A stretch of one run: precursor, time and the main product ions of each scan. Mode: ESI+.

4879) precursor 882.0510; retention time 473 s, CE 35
mz & I(rel) \\
120.0803 & 350 \\
130.0494 & 122 \\
136.0752 & 266 \\
147.0759 & 259 \\
178.2878 & 486 \\
248.1234 & 177 \\
416.2133 & 433 \\
440.2127 & 112 \\
594.2542 & 119 \\
643.7906 & 127 \\
702.3398 & 206 \\
876.3372 & 122 \\
878.2490 & 186 \\
879.7462 & 250 \\
879.8483 & 142 \\
879.9493 & 315 \\
880.0466 & 306 \\
880.1475 & 477 \\
880.2457 & 504 \\
880.3485 & 417 \\
880.4490 & 180 \\
880.5503 & 175 \\
882.0487 & 999 \\

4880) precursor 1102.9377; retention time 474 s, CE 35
mz & I(rel) \\
120.0803 & 305 \\
136.0752 & 303 \\
147.0760 & 305 \\
178.2899 & 999 \\
248.1232 & 335 \\
398.2032 & 165 \\
416.2134 & 761 \\
417.2157 & 204 \\
440.2126 & 176 \\
702.3397 & 211 \\
1097.6676 & 188 \\
1100.0543 & 368 \\
1100.1860 & 202 \\
1100.3076 & 189 \\
1100.5549 & 159 \\

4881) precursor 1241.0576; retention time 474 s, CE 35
mz & I(rel) \\
120.0804 & 50 \\
129.1019 & 51 \\
136.0753 & 49 \\
137.8781 & 28 \\
137.8940 & 36 \\
137.9099 & 41 \\
137.9258 & 38 \\
137.9416 & 28 \\
141.1019 & 36 \\
169.0967 & 60 \\
178.2900 & 55 \\
270.1446 & 36 \\
288.1554 & 160 \\
422.2038 & 19 \\
440.2142 & 58 \\
1169.5706 & 20 \\
1228.6211 & 19 \\
1229.1285 & 29 \\
1234.6278 & 20 \\
1236.6478 & 19 \\
1238.3358 & 26 \\
1238.4967 & 28 \\
1238.6328 & 24 \\
1238.7778 & 20 \\
1239.0529 & 36 \\
1239.1946 & 28 \\
1239.3491 & 25 \\
1241.0618 & 999 \\

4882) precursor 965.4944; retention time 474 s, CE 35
mz & I(rel) \\
120.0804 & 520 \\
136.0752 & 392 \\
169.0968 & 182 \\
178.2850 & 522 \\
288.1550 & 999 \\
574.2812 & 255 \\
952.0413 & 196 \\
959.3610 & 186 \\
963.1475 & 218 \\
963.2671 & 217 \\
963.3779 & 274 \\
963.4895 & 519 \\
963.6023 & 534 \\
963.7137 & 661 \\
963.8292 & 334 \\
963.9385 & 195 \\
965.4915 & 551 \\

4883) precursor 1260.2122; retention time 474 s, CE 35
mz & I(rel) \\
120.0803 & 227 \\
129.1017 & 234 \\
136.0751 & 174 \\
139.9424 & 117 \\
139.9583 & 177 \\
139.9742 & 192 \\
139.9902 & 133 \\
147.0759 & 155 \\
149.5967 & 102 \\
149.6062 & 202 \\
149.6167 & 233 \\
149.6265 & 129 \\
230.1130 & 96 \\
248.1235 & 353 \\
270.1441 & 153 \\
398.2027 & 175 \\
416.2132 & 851 \\
417.2160 & 239 \\
440.2129 & 255 \\
1086.5797 & 96 \\
1114.3922 & 129 \\
1243.8002 & 130 \\
1243.9746 & 130 \\
1244.3018 & 106 \\
1253.4841 & 125 \\
1256.7759 & 96 \\
1257.0670 & 170 \\
1260.2117 & 999 \\

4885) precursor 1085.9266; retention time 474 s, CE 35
mz & I(rel) \\
120.0803 & 289 \\
129.1017 & 178 \\
136.0751 & 246 \\
169.0966 & 180 \\
178.2891 & 825 \\
288.1550 & 812 \\
440.2133 & 141 \\
574.2823 & 202 \\
1071.1714 & 187 \\
1083.5488 & 395 \\
1083.6780 & 261 \\
1083.7979 & 293 \\
1083.9274 & 176 \\
1084.0480 & 397 \\
1084.1771 & 279 \\
1085.9254 & 999 \\

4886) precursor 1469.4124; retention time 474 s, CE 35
mz & I(rel) \\
120.0803 & 41 \\
129.1017 & 88 \\
136.0752 & 38 \\
147.0759 & 36 \\
163.2103 & 34 \\
163.2289 & 58 \\
163.2473 & 54 \\
163.2659 & 49 \\
163.2846 & 44 \\
163.3027 & 29 \\
169.0967 & 35 \\
178.2855 & 93 \\
216.0977 & 27 \\
230.1130 & 28 \\
248.1236 & 99 \\
270.1442 & 51 \\
311.1704 & 23 \\
398.2026 & 61 \\
416.2136 & 274 \\
417.2165 & 68 \\
422.2028 & 34 \\
440.2136 & 109 \\
441.2153 & 31 \\
1462.2417 & 44 \\
1464.2468 & 29 \\
1466.9110 & 31 \\
1467.0835 & 29 \\
1469.4132 & 999 \\

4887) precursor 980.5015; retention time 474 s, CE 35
mz & I(rel) \\
120.0802 & 565 \\
136.0752 & 416 \\
147.0759 & 335 \\
178.2849 & 976 \\
178.2947 & 373 \\
248.1233 & 404 \\
416.2131 & 999 \\
417.2166 & 266 \\
702.3378 & 220 \\
975.9423 & 223 \\
977.8284 & 479 \\
977.9413 & 383 \\
978.0519 & 447 \\
978.1650 & 390 \\
980.5021 & 239 \\

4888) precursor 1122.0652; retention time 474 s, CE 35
mz & I(rel) \\
120.0803 & 284 \\
147.0760 & 173 \\
178.2849 & 999 \\
178.2947 & 344 \\
248.1235 & 243 \\
416.2133 & 764 \\
417.2156 & 150 \\
702.3375 & 167 \\
1104.4246 & 150 \\
1113.4120 & 178 \\
1117.6855 & 160 \\
1117.8264 & 189 \\
1119.8054 & 211 \\
1119.9359 & 202 \\
1120.0647 & 290 \\
1120.1888 & 301 \\
1120.3108 & 210 \\
1120.4385 & 341 \\
1120.5637 & 179 \\
1122.0609 & 300 \\

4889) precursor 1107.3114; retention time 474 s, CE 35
mz & I(rel) \\
120.0802 & 177 \\
129.1018 & 81 \\
136.0751 & 128 \\
147.0759 & 138 \\
149.5929 & 91 \\
149.6028 & 164 \\
149.6128 & 245 \\
149.6232 & 171 \\
149.6326 & 102 \\
248.1231 & 133 \\
416.2133 & 407 \\
440.2133 & 94 \\
702.3416 & 83 \\
1089.1831 & 83 \\
1104.8101 & 121 \\
1105.1838 & 102 \\
1105.3116 & 91 \\
1105.5551 & 172 \\
1107.3105 & 999 \\

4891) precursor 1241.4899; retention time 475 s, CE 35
mz & I(rel) \\
120.0803 & 57 \\
129.1018 & 59 \\
136.0752 & 48 \\
137.8779 & 27 \\
137.8940 & 40 \\
137.9098 & 44 \\
137.9258 & 47 \\
137.9416 & 36 \\
137.9575 & 26 \\
141.1017 & 34 \\
169.0966 & 74 \\
178.2927 & 36 \\
270.1443 & 46 \\
288.1549 & 179 \\
289.1584 & 24 \\
440.2133 & 67 \\
1229.1218 & 33 \\
1230.6151 & 37 \\
1235.0522 & 39 \\
1237.8635 & 25 \\
1238.4824 & 30 \\
1238.6248 & 26 \\
1238.7734 & 52 \\
1238.9153 & 36 \\
1239.0535 & 49 \\
1239.4969 & 33 \\
1241.4878 & 999 \\

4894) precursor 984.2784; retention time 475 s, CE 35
mz & I(rel) \\
120.0803 & 426 \\
136.0752 & 306 \\
147.0760 & 234 \\
178.2842 & 651 \\
178.2942 & 350 \\
248.1234 & 222 \\
416.2132 & 722 \\
702.3420 & 236 \\
981.2319 & 174 \\
982.1633 & 388 \\
982.2735 & 242 \\
982.3857 & 219 \\
982.4933 & 305 \\
982.6091 & 241 \\
982.7242 & 241 \\
984.2744 & 999 \\

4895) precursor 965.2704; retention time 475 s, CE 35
mz & I(rel) \\
120.0802 & 519 \\
136.0752 & 362 \\
149.6007 & 287 \\
149.6109 & 503 \\
149.6209 & 381 \\
169.0964 & 243 \\
270.1442 & 273 \\
288.1550 & 999 \\
952.2603 & 459 \\
955.5398 & 313 \\
963.1543 & 620 \\
963.3739 & 346 \\
963.4872 & 282 \\
963.5975 & 617 \\
963.7137 & 320 \\

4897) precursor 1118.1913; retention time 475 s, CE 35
mz & I(rel) \\
120.0803 & 100 \\
136.0751 & 76 \\
147.0760 & 68 \\
248.1236 & 102 \\
270.1444 & 54 \\
398.2022 & 52 \\
416.2132 & 246 \\
417.2159 & 51 \\
702.3409 & 55 \\
1086.9622 & 60 \\
1114.1810 & 68 \\
1115.6896 & 72 \\
1115.9381 & 55 \\
1116.0626 & 81 \\
1116.3090 & 52 \\
1116.4387 & 61 \\
1118.1863 & 999 \\

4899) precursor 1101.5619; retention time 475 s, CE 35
mz & I(rel) \\
120.0804 & 170 \\
136.0752 & 89 \\
147.0760 & 168 \\
178.2880 & 999 \\
248.1238 & 122 \\
416.2123 & 357 \\
676.8596 & 84 \\
702.3361 & 119 \\
703.3431 & 75 \\
1065.1112 & 78 \\
1071.4148 & 77 \\
1093.7216 & 104 \\
1097.5533 & 101 \\
1099.5507 & 154 \\
1099.6775 & 131 \\
1099.8018 & 102 \\
1100.0548 & 114 \\

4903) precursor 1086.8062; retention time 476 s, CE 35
mz & I(rel) \\
120.0803 & 379 \\
136.0753 & 310 \\
178.2830 & 383 \\
178.2929 & 494 \\
288.1550 & 999 \\
574.2803 & 284 \\
1072.0161 & 266 \\
1079.5312 & 366 \\
1082.6880 & 487 \\
1083.7864 & 353 \\
1084.2971 & 364 \\
1086.8008 & 264 \\

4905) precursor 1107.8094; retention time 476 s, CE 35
mz & I(rel) \\
120.0803 & 190 \\
147.0761 & 119 \\
178.2865 & 999 \\
248.1233 & 188 \\
416.2132 & 377 \\
1069.4054 & 115 \\
1075.4342 & 208 \\
1091.7837 & 138 \\
1104.8093 & 133 \\
1104.9426 & 130 \\
1105.3102 & 172 \\
1105.4360 & 127 \\
1105.5648 & 116 \\
1107.8114 & 243 \\

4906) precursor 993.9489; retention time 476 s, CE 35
mz & I(rel) \\
120.0803 & 415 \\
136.0752 & 261 \\
147.0759 & 255 \\
178.2898 & 999 \\
248.1233 & 275 \\
416.2134 & 648 \\
988.5956 & 197 \\
990.1743 & 183 \\
992.0576 & 344 \\
992.2718 & 228 \\
992.3889 & 292 \\
993.9436 & 905 \\

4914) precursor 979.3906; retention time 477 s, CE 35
mz & I(rel) \\
120.0802 & 369 \\
136.0751 & 411 \\
147.0759 & 345 \\
149.6055 & 341 \\
149.6158 & 422 \\
149.6260 & 282 \\
248.1231 & 402 \\
398.2025 & 261 \\
416.2129 & 999 \\
702.3391 & 194 \\
973.7983 & 254 \\
975.8237 & 204 \\
977.4960 & 310 \\
977.6063 & 262 \\
977.7182 & 702 \\
977.8324 & 711 \\
979.3787 & 350 \\

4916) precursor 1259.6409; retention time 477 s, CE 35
mz & I(rel) \\
120.0803 & 36 \\
129.1017 & 48 \\
136.0752 & 44 \\
139.9107 & 22 \\
139.9263 & 29 \\
139.9424 & 36 \\
139.9583 & 37 \\
139.9741 & 25 \\
139.9901 & 20 \\
147.0758 & 32 \\
169.0963 & 23 \\
178.2895 & 121 \\
230.1132 & 26 \\
248.1233 & 78 \\
270.1439 & 37 \\
398.2022 & 39 \\
416.2129 & 183 \\
417.2158 & 35 \\
440.2124 & 54 \\
1169.9656 & 25 \\
1223.1371 & 21 \\
1229.4624 & 24 \\
1240.4497 & 38 \\
1240.8011 & 24 \\
1251.3414 & 24 \\
1257.1984 & 35 \\
1257.7784 & 38 \\
1259.6371 & 999 \\

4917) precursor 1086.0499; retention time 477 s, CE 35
mz & I(rel) \\
120.0803 & 250 \\
129.1017 & 142 \\
136.0750 & 175 \\
178.2833 & 229 \\
178.2935 & 156 \\
288.1548 & 407 \\
1044.5962 & 131 \\
1058.7159 & 145 \\
1071.1702 & 249 \\
1076.7192 & 152 \\
1083.6715 & 160 \\
1083.8054 & 178 \\
1084.0505 & 211 \\
1084.3060 & 142 \\
1084.4327 & 219 \\
1086.0510 & 999 \\

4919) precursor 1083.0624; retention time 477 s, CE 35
mz & I(rel) \\
120.0804 & 280 \\
136.0752 & 249 \\
147.0760 & 236 \\
248.1238 & 262 \\
398.2032 & 140 \\
416.2139 & 734 \\
417.2166 & 143 \\
440.2137 & 141 \\
702.3423 & 171 \\
1080.5599 & 318 \\
1080.6859 & 257 \\
1080.8110 & 252 \\
1080.9413 & 167 \\
1081.0638 & 223 \\
1081.3127 & 209 \\
1083.0624 & 999 \\

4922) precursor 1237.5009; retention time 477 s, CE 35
mz & I(rel) \\
120.0803 & 49 \\
129.1017 & 47 \\
130.0494 & 22 \\
136.0752 & 44 \\
137.4823 & 27 \\
137.4982 & 35 \\
137.5141 & 35 \\
137.5299 & 36 \\
137.5458 & 24 \\
147.0759 & 41 \\
178.2866 & 55 \\
230.1135 & 21 \\
248.1236 & 82 \\
270.1444 & 34 \\
398.2031 & 34 \\
416.2138 & 191 \\
417.2167 & 36 \\
422.2033 & 31 \\
440.2138 & 61 \\
1133.5803 & 22 \\
1139.5791 & 21 \\
1231.0614 & 24 \\
1231.2125 & 25 \\
1231.5007 & 21 \\
1235.2084 & 39 \\
1235.4929 & 30 \\
1235.6525 & 23 \\
1237.4987 & 999 \\

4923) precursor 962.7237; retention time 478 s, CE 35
mz & I(rel) \\
120.0802 & 465 \\
136.0751 & 311 \\
147.0759 & 364 \\
178.2826 & 381 \\
178.2927 & 668 \\
248.1232 & 370 \\
416.2127 & 796 \\
702.3401 & 331 \\
941.5055 & 282 \\
959.0798 & 207 \\
960.0600 & 227 \\
960.4960 & 366 \\
960.6071 & 389 \\
960.7236 & 507 \\
960.8297 & 538 \\
960.9446 & 695 \\
961.0549 & 566 \\
962.7177 & 999 \\

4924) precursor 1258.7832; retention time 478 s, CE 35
mz & I(rel) \\
120.0802 & 223 \\
129.1018 & 246 \\
136.0752 & 208 \\
139.9264 & 161 \\
139.9423 & 182 \\
139.9583 & 184 \\
139.9741 & 148 \\
139.9901 & 123 \\
147.0759 & 230 \\
178.2886 & 259 \\
230.1130 & 123 \\
248.1234 & 410 \\
270.1440 & 189 \\
398.2031 & 212 \\
416.2131 & 999 \\
417.2166 & 197 \\
440.2130 & 312 \\
1228.8068 & 126 \\
1240.6263 & 174 \\
1248.0676 & 148 \\
1248.3533 & 308 \\
1248.4941 & 278 \\
1248.6461 & 137 \\
1248.7866 & 130 \\
1248.9316 & 181 \\
1253.0410 & 146 \\
1253.7771 & 141 \\
1257.0658 & 164 \\

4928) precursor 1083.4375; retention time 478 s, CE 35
mz & I(rel) \\
120.0803 & 575 \\
130.0493 & 215 \\
136.0752 & 423 \\
147.0759 & 376 \\
248.1234 & 431 \\
416.2128 & 999 \\
440.2122 & 223 \\
702.3399 & 263 \\
1080.5554 & 377 \\
1080.6794 & 426 \\
1080.8093 & 451 \\
1080.9363 & 473 \\
1081.0592 & 583 \\
1083.4353 & 778 \\

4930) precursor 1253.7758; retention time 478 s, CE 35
mz & I(rel) \\
120.0803 & 47 \\
129.1018 & 44 \\
136.0751 & 40 \\
138.0377 & 34 \\
138.0537 & 43 \\
138.0693 & 32 \\
147.0759 & 41 \\
178.2903 & 67 \\
248.1235 & 73 \\
270.1442 & 32 \\
398.2032 & 48 \\
416.2137 & 200 \\
417.2165 & 34 \\
440.2133 & 61 \\
1240.0630 & 35 \\
1240.2120 & 30 \\
1241.9225 & 169 \\
1242.0671 & 379 \\
1242.2095 & 643 \\
1242.3531 & 999 \\
1242.4979 & 991 \\
1242.6409 & 916 \\
1242.7843 & 726 \\
1242.9283 & 382 \\
1243.0728 & 57 \\

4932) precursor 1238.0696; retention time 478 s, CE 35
mz & I(rel) \\
120.0804 & 89 \\
129.1017 & 78 \\
136.0752 & 87 \\
137.4981 & 48 \\
137.5141 & 50 \\
137.5299 & 45 \\
137.5458 & 42 \\
147.0760 & 57 \\
149.5967 & 40 \\
149.6065 & 59 \\
149.6170 & 72 \\
149.6269 & 50 \\
230.1133 & 43 \\
248.1235 & 136 \\
270.1440 & 66 \\
398.2029 & 77 \\
416.2133 & 286 \\
417.2161 & 75 \\
422.2025 & 48 \\
440.2126 & 85 \\
1034.5160 & 42 \\
1133.5817 & 41 \\
1203.6257 & 41 \\
1231.6362 & 51 \\
1234.9211 & 51 \\
1235.2045 & 59 \\
1235.4883 & 65 \\
1238.0703 & 999 \\

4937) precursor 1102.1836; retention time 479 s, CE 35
mz & I(rel) \\
120.0804 & 156 \\
129.1017 & 80 \\
136.0752 & 145 \\
147.0760 & 161 \\
149.5945 & 85 \\
149.6042 & 137 \\
149.6145 & 186 \\
149.6245 & 132 \\
248.1233 & 135 \\
416.2129 & 457 \\
440.2130 & 104 \\
702.3406 & 125 \\
1097.6752 & 80 \\
1099.6750 & 108 \\
1099.9340 & 142 \\
1100.0599 & 123 \\
1100.1871 & 106 \\
1100.4351 & 173 \\
1102.1840 & 999 \\

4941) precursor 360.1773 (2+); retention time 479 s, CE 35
mz & I(rel) \\
69.0697 & 43 \\
70.0397 & 999 \\
127.0351 & 601 \\
128.0384 & 48 \\
136.0754 & 65 \\
141.0144 & 52 \\
148.0753 & 61 \\
164.0429 & 46 \\
175.5839 & 86 \\
179.0664 & 90 \\
188.5918 & 81 \\
194.5916 & 45 \\
203.0923 & 62 \\
227.0876 & 41 \\
273.6187 & 71 \\
308.1353 & 318 \\
308.6367 & 156 \\
317.1405 & 149 \\
317.6419 & 81 \\
337.1528 & 43 \\
338.1604 & 135 \\
342.1663 & 583 \\
342.6677 & 375 \\
344.1450 & 53 \\
351.1716 & 410 \\
351.6730 & 297 \\
360.1769 & 176 \\
406.2225 & 88 \\

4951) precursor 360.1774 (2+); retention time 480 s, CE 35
mz & I(rel) \\
70.0397 & 999 \\
127.0350 & 564 \\
136.0753 & 58 \\
141.0142 & 43 \\
148.0754 & 45 \\
164.0429 & 48 \\
175.5839 & 58 \\
179.0663 & 77 \\
188.5918 & 88 \\
194.5916 & 55 \\
203.0923 & 54 \\
273.6188 & 87 \\
308.1354 & 356 \\
308.6367 & 101 \\
317.1407 & 196 \\
317.6417 & 67 \\
338.1603 & 124 \\
342.1664 & 738 \\
342.6677 & 225 \\
343.1694 & 74 \\
344.1449 & 48 \\
351.1716 & 610 \\
351.6732 & 192 \\
352.1747 & 77 \\
360.1768 & 237 \\
370.1605 & 44 \\
392.2075 & 44 \\
406.2227 & 82 \\

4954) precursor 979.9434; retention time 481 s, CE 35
mz & I(rel) \\
120.0803 & 471 \\
136.0753 & 318 \\
147.0759 & 325 \\
149.6118 & 285 \\
149.6220 & 208 \\
248.1237 & 325 \\
416.2134 & 860 \\
967.5352 & 233 \\
973.3451 & 217 \\
977.6092 & 398 \\
977.7167 & 435 \\
977.9390 & 610 \\
978.0549 & 721 \\
978.2758 & 215 \\
979.9444 & 999 \\

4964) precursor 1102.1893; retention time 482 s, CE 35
mz & I(rel) \\
120.0803 & 267 \\
129.1016 & 130 \\
136.0751 & 188 \\
147.0760 & 180 \\
149.6037 & 146 \\
149.6137 & 225 \\
149.6241 & 161 \\
248.1234 & 200 \\
416.2130 & 550 \\
702.3399 & 134 \\
983.5740 & 188 \\
1085.6915 & 170 \\
1099.6779 & 134 \\
1099.8058 & 235 \\
1099.9392 & 184 \\
1100.0573 & 201 \\
1100.4312 & 263 \\
1102.1840 & 999 \\

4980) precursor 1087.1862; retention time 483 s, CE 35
mz & I(rel) \\
120.0807 & 332 \\
120.7903 & 66 \\
120.7971 & 80 \\
120.8040 & 72 \\
130.0498 & 160 \\
136.0756 & 290 \\
147.0763 & 361 \\
178.2874 & 189 \\
230.1136 & 68 \\
248.1242 & 365 \\
270.1447 & 122 \\
398.2036 & 195 \\
416.2143 & 999 \\
417.2171 & 174 \\
544.2731 & 87 \\
556.2728 & 83 \\
645.3204 & 100 \\
684.3307 & 130 \\
702.3416 & 335 \\
703.3443 & 88 \\
815.4258 & 124 \\
944.4669 & 93 \\
1082.3190 & 105 \\
1083.4949 & 62 \\
1083.6094 & 82 \\
1084.3639 & 202 \\
1084.9283 & 63 \\
1087.1866 & 442 \\

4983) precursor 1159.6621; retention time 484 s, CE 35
mz & I(rel) \\
120.0803 & 276 \\
130.0493 & 110 \\
136.0752 & 172 \\
147.0759 & 302 \\
178.2853 & 405 \\
178.2953 & 99 \\
248.1234 & 317 \\
270.1442 & 87 \\
398.2025 & 162 \\
416.2136 & 999 \\
417.2167 & 235 \\
556.2732 & 88 \\
684.3311 & 91 \\
702.3414 & 300 \\
703.3452 & 101 \\
815.4250 & 98 \\
944.4685 & 88 \\
1153.6777 & 96 \\
1155.5903 & 107 \\
1156.9259 & 97 \\

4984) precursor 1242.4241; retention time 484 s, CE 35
mz & I(rel) \\
120.0803 & 164 \\
130.0493 & 107 \\
136.0752 & 159 \\
138.0296 & 82 \\
138.0374 & 104 \\
138.0454 & 119 \\
138.0533 & 100 \\
147.0759 & 272 \\
178.2858 & 255 \\
248.1236 & 335 \\
270.1443 & 104 \\
398.2027 & 171 \\
416.2137 & 999 \\
417.2164 & 198 \\
645.3203 & 91 \\
702.3412 & 248 \\
815.4250 & 102 \\
944.4705 & 94 \\
1231.6396 & 85 \\
1235.9287 & 89 \\
1237.0085 & 82 \\
1237.1997 & 104 \\
1237.4810 & 82 \\
1238.3217 & 85 \\
1239.1354 & 133 \\
1239.9797 & 246 \\
1240.8433 & 95 \\
1242.4171 & 508 \\

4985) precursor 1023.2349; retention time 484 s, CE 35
mz & I(rel) \\
120.0802 & 396 \\
130.0494 & 138 \\
136.0752 & 342 \\
147.0759 & 370 \\
178.2851 & 503 \\
178.2950 & 131 \\
248.1235 & 378 \\
270.1440 & 110 \\
398.2028 & 143 \\
416.2136 & 999 \\
417.2170 & 170 \\
684.3308 & 151 \\
702.3412 & 350 \\
703.3425 & 136 \\
815.4255 & 123 \\
1015.9335 & 111 \\
1019.3684 & 130 \\
1019.9512 & 117 \\
1020.5543 & 136 \\
1020.8000 & 108 \\
1021.4012 & 156 \\
1021.6489 & 112 \\

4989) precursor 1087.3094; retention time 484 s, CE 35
mz & I(rel) \\
120.0803 & 301 \\
130.0493 & 122 \\
136.0751 & 270 \\
147.0759 & 318 \\
178.2896 & 590 \\
248.1234 & 304 \\
270.1443 & 114 \\
398.2025 & 139 \\
416.2133 & 999 \\
417.2162 & 139 \\
645.3179 & 134 \\
684.3259 & 115 \\
702.3411 & 303 \\
703.3431 & 129 \\
1084.6118 & 101 \\
1084.7507 & 104 \\
1084.9938 & 116 \\
1085.1119 & 133 \\
1087.3019 & 513 \\

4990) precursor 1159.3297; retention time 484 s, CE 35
mz & I(rel) \\
120.0803 & 198 \\
130.0493 & 159 \\
136.0753 & 211 \\
147.0759 & 278 \\
178.2844 & 483 \\
178.2943 & 272 \\
230.1135 & 122 \\
248.1235 & 331 \\
398.2022 & 179 \\
416.2130 & 999 \\
417.2164 & 209 \\
702.3408 & 238 \\
703.3419 & 146 \\
1154.3853 & 133 \\
1154.7715 & 167 \\
1155.5948 & 136 \\
1155.7509 & 138 \\
1156.9946 & 128 \\

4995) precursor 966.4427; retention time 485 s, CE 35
mz & I(rel) \\
120.0803 & 587 \\
136.0751 & 378 \\
147.0759 & 449 \\
178.2849 & 973 \\
178.2949 & 330 \\
248.1231 & 337 \\
398.2036 & 190 \\
416.2130 & 999 \\
417.2170 & 174 \\
684.3285 & 181 \\
702.3395 & 388 \\
961.3826 & 193 \\
961.7321 & 208 \\
962.5453 & 232 \\
964.6148 & 218 \\

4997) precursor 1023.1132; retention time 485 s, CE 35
mz & I(rel) \\
120.0803 & 551 \\
130.0494 & 175 \\
136.0752 & 428 \\
147.0759 & 432 \\
178.2827 & 262 \\
178.2928 & 423 \\
248.1235 & 447 \\
398.2021 & 189 \\
416.2130 & 999 \\
417.2162 & 165 \\
544.2730 & 135 \\
684.3317 & 139 \\
702.3401 & 381 \\
703.3419 & 154 \\
815.4253 & 141 \\
944.4651 & 168 \\
1016.7025 & 147 \\
1018.7980 & 180 \\
1018.9908 & 166 \\
1019.6953 & 142 \\
1020.4114 & 214 \\
1020.9298 & 253 \\
1021.2112 & 197 \\
1021.3511 & 143 \\

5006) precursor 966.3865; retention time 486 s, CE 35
mz & I(rel) \\
120.0803 & 629 \\
130.0495 & 277 \\
136.0753 & 385 \\
147.0760 & 423 \\
149.5939 & 183 \\
149.6034 & 333 \\
149.6136 & 506 \\
149.6237 & 339 \\
248.1233 & 382 \\
398.2025 & 245 \\
416.2133 & 999 \\
684.3300 & 189 \\
702.3409 & 433 \\
960.4597 & 188 \\
962.0191 & 299 \\
963.3281 & 255 \\
964.1799 & 237 \\

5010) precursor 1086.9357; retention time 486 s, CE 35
mz & I(rel) \\
120.0803 & 280 \\
130.0494 & 187 \\
136.0752 & 297 \\
147.0759 & 397 \\
178.2840 & 613 \\
178.2940 & 412 \\
248.1234 & 326 \\
398.2023 & 265 \\
416.2130 & 999 \\
417.2163 & 179 \\
702.3403 & 313 \\
1078.3480 & 184 \\
1079.5560 & 215 \\
1084.1782 & 203 \\
1084.5984 & 166 \\

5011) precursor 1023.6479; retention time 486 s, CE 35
mz & I(rel) \\
120.0803 & 509 \\
136.0752 & 437 \\
147.0759 & 357 \\
248.1234 & 375 \\
398.2023 & 204 \\
416.2131 & 999 \\
417.2166 & 253 \\
684.3295 & 206 \\
702.3394 & 553 \\
703.3436 & 179 \\
1014.7651 & 180 \\
1017.1640 & 198 \\
1019.2240 & 205 \\
1021.1657 & 288 \\
1023.6517 & 252 \\

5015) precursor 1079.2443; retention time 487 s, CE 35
mz & I(rel) \\
120.0803 & 296 \\
136.0752 & 290 \\
147.0755 & 130 \\
169.0966 & 120 \\
178.2907 & 686 \\
248.1236 & 123 \\
270.1441 & 132 \\
288.1551 & 314 \\
398.2023 & 124 \\
416.2130 & 380 \\
556.2719 & 101 \\
702.3421 & 155 \\
1071.7386 & 138 \\
1075.3151 & 129 \\
1076.8542 & 119 \\
1077.2563 & 108 \\
1077.4211 & 155 \\
1079.2340 & 999 \\

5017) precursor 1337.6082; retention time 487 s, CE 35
mz & I(rel) \\
120.0803 & 93 \\
147.0759 & 171 \\
148.6299 & 105 \\
148.6385 & 128 \\
148.6470 & 141 \\
148.6557 & 157 \\
148.6640 & 122 \\
148.6726 & 109 \\
148.6811 & 87 \\
178.2878 & 564 \\
248.1234 & 357 \\
270.1443 & 86 \\
398.2031 & 138 \\
416.2133 & 999 \\
417.2165 & 186 \\
702.3408 & 210 \\
815.4243 & 97 \\
944.4653 & 82 \\
1326.6113 & 123 \\
1328.7592 & 82 \\
1332.1548 & 105 \\
1332.3804 & 92 \\
1333.3649 & 145 \\
1333.5221 & 89 \\
1334.0363 & 101 \\
1334.2468 & 237 \\
1334.8079 & 89 \\
1335.1316 & 101 \\

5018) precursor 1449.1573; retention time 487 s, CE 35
mz & I(rel) \\
147.0758 & 172 \\
160.9880 & 80 \\
160.9974 & 118 \\
161.0066 & 160 \\
161.0157 & 178 \\
161.0250 & 193 \\
161.0343 & 237 \\
161.0434 & 199 \\
161.0527 & 155 \\
161.0618 & 94 \\
178.2858 & 341 \\
248.1234 & 324 \\
270.1442 & 90 \\
398.2028 & 187 \\
416.2134 & 999 \\
417.2163 & 257 \\
702.3411 & 206 \\
1427.3983 & 88 \\
1434.7451 & 84 \\
1440.9728 & 104 \\
1441.6627 & 81 \\
1442.6682 & 129 \\
1443.0164 & 107 \\
1443.6615 & 83 \\
1444.2211 & 81 \\
1445.2554 & 172 \\
1445.7549 & 187 \\
1446.1730 & 80 \\

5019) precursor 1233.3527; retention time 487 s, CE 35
mz & I(rel) \\
120.0803 & 277 \\
136.0752 & 276 \\
137.0211 & 202 \\
147.0759 & 254 \\
149.5967 & 203 \\
149.6066 & 336 \\
149.6169 & 396 \\
149.6268 & 253 \\
248.1233 & 321 \\
270.1435 & 273 \\
288.1547 & 865 \\
416.2129 & 999 \\
417.2161 & 231 \\
702.3391 & 280 \\
703.3427 & 201 \\
1224.3849 & 194 \\
1224.8472 & 253 \\
1226.5521 & 273 \\
1228.2119 & 221 \\
1228.5676 & 244 \\
1231.2272 & 444 \\
1231.6224 & 339 \\

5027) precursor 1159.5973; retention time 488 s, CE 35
mz & I(rel) \\
120.0803 & 266 \\
128.8424 & 123 \\
128.8495 & 107 \\
128.8571 & 102 \\
130.0493 & 145 \\
136.0752 & 223 \\
147.0760 & 283 \\
178.2819 & 136 \\
178.2919 & 380 \\
248.1236 & 327 \\
270.1444 & 116 \\
398.2035 & 159 \\
416.2136 & 999 \\
417.2169 & 229 \\
544.2726 & 102 \\
645.3188 & 111 \\
684.3311 & 112 \\
702.3417 & 297 \\
703.3452 & 132 \\
815.4261 & 160 \\
944.4659 & 128 \\
1154.4697 & 124 \\
1155.3831 & 230 \\
1156.1335 & 113 \\
1156.7889 & 115 \\
1159.5878 & 580 \\

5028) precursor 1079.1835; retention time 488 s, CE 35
mz & I(rel) \\
120.0803 & 566 \\
136.0752 & 554 \\
147.0761 & 294 \\
178.2819 & 323 \\
178.2917 & 999 \\
248.1233 & 360 \\
270.1439 & 312 \\
288.1550 & 810 \\
398.2032 & 206 \\
416.2131 & 845 \\
702.3395 & 265 \\
1070.5640 & 317 \\
1071.6044 & 205 \\
1074.2526 & 195 \\
1074.6146 & 284 \\
1074.8485 & 209 \\
1075.1643 & 237 \\
1075.4185 & 257 \\
1076.2589 & 220 \\
1077.1732 & 306 \\

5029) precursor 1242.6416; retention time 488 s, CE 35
mz & I(rel) \\
120.0803 & 160 \\
130.0493 & 109 \\
136.0752 & 134 \\
138.0374 & 103 \\
138.0454 & 99 \\
138.0534 & 107 \\
147.0760 & 228 \\
178.2888 & 248 \\
248.1236 & 341 \\
270.1441 & 112 \\
398.2027 & 128 \\
416.2136 & 999 \\
417.2164 & 205 \\
544.2730 & 99 \\
702.3405 & 257 \\
703.3439 & 124 \\
944.4684 & 98 \\
1234.5475 & 170 \\
1234.7356 & 119 \\
1236.5713 & 119 \\
1236.9471 & 102 \\
1237.5074 & 177 \\
1238.2177 & 145 \\
1238.6326 & 126 \\
1239.1324 & 131 \\
1239.4442 & 201 \\
1239.7655 & 115 \\
1241.1329 & 178 \\

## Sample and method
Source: Homo sapiens
MS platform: Thermo Orbitrap Fusion Lumos Tribrid
Sample: treatment: CD19 CAR T cell therapy; time: day 28 after CAR T infusion; material: bone marrow serum; method: reversed-phase positive; clinical group: leukemia, long-term responder to CD19 CAR T therapy; outcome: Long-term responders
Study: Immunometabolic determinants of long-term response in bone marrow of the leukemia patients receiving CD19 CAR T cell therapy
